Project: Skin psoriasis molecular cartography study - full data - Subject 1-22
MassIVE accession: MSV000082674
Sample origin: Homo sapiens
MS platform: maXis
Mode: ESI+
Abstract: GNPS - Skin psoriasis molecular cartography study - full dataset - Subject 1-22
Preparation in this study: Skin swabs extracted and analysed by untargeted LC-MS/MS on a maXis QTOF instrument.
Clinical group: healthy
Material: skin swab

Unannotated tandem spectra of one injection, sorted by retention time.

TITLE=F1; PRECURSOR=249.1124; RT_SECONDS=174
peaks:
129.0204/7384
170.0095/6922
185.1103/7997
189.9793/4461
203.0813/6306
204.0871/10000
221.0068/7076

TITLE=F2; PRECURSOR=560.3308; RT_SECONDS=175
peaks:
133.0820/3267
181.0475/9370
182.0189/1614
189.0948/2598
202.0355/2166
239.1434/2559
243.1224/2795
312.1378/1812
316.0490/1614
325.2715/1693
343.1097/3464
393.2070/1614
397.2254/1654
543.2980/9292
544.3013/2008
545.3311/2717
557.1276/2205
560.3287/10000

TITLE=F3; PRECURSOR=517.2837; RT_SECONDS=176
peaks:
89.0564/1680
133.0853/6323
147.0702/1392
177.1119/1549
191.0938/2808
205.9966/1680
212.9599/1575
239.0080/1444
279.1606/1549
297.0532/1522
327.2060/1995
377.1417/1444
397.2424/1470
485.2331/1522
503.3116/10000
504.3100/1785
515.1866/2573
517.2801/2100

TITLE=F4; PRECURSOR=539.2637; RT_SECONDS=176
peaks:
103.0456/533
181.0483/426
218.9515/554
219.0984/696
305.1584/242
307.1566/341
341.2401/334
375.1573/270
424.4941/185
471.9588/199
481.2674/1016
491.0990/284
495.2229/206
496.9833/249
519.2831/604
536.3246/220
537.3168/526
539.2707/10000

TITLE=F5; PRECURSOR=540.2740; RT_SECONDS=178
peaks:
191.0744/842
219.1006/1210
229.0846/781
251.1574/1103
268.0854/674
291.1105/919
299.7270/750
308.0574/735
319.1327/704
365.0000/1011
368.9703/995
452.9930/658
463.0846/658
481.2588/10000
482.2549/1485
483.2674/980
537.2520/735
540.2712/9845

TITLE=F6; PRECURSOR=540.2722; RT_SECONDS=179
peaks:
137.0560/1285
165.0032/1352
168.9754/931
181.0472/1153
183.0582/931
189.0996/931
199.0603/1485
209.1417/1197
219.1030/1086
232.1506/1463
294.1860/1530
299.9507/1441
327.0941/975
481.2593/3392
482.2634/4101
483.2519/931
495.9766/1064
540.2747/10000

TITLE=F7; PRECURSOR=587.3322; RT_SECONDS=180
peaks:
261.1307/1561
296.1493/1156
313.1550/1272
327.1939/1619
334.0996/1214
383.0503/1821
387.1324/2081
400.2571/1619
401.1095/1041
416.0797/1069
482.2589/1416
484.8946/1387
499.2794/1214
543.2996/2052
569.3054/1359
584.2653/1243
585.3057/3323
587.3246/10000

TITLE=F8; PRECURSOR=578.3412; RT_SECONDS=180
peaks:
89.0577/994
103.0341/557
133.0860/775
167.0626/487
177.1069/477
191.0896/576
206.0440/567
255.1665/567
259.1349/447
307.1526/527
381.1668/507
411.0994/636
453.1841/557
492.1296/507
543.3081/567
561.3073/2316
573.4518/616
578.3403/10000

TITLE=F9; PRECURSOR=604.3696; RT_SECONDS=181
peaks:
101.0583/3720
125.0617/4147
179.0807/4880
236.0290/2804
251.0175/2683
291.0848/2500
293.0885/3171
296.9734/3234
305.1600/2927
321.1235/2683
325.1729/2745
349.1915/3171
359.1251/3720
476.1793/2927
515.1536/2500
528.1480/3049
543.3189/3416
587.3338/10000

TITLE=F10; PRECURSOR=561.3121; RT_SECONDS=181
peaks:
89.0610/1545
103.0395/3020
133.0855/3865
134.0850/1619
161.1182/1377
177.1090/2271
178.1186/1449
193.1068/1281
197.0895/2271
221.0817/1377
221.1416/2343
233.0946/1232
239.1494/1860
273.0642/1715
291.0764/1473
392.1181/1281
459.2806/1594
547.3445/10000

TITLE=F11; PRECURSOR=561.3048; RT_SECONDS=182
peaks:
89.0571/1633
133.0853/5576
177.1131/1581
204.0771/903
237.1397/651
283.1690/810
323.1614/651
327.1997/784
341.0871/664
353.2165/1142
367.1905/690
477.0941/704
517.2880/690
522.7521/677
543.3118/2218
544.3045/797
547.3287/10000
561.3069/2483

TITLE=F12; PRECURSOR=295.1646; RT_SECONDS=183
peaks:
133.0888/1040
139.0492/2554
151.0311/567
169.9447/1088
177.1047/1252
183.0978/969
233.0615/1229
235.1149/1040
255.0293/1040
275.0959/851
279.1592/1608
295.1607/10000
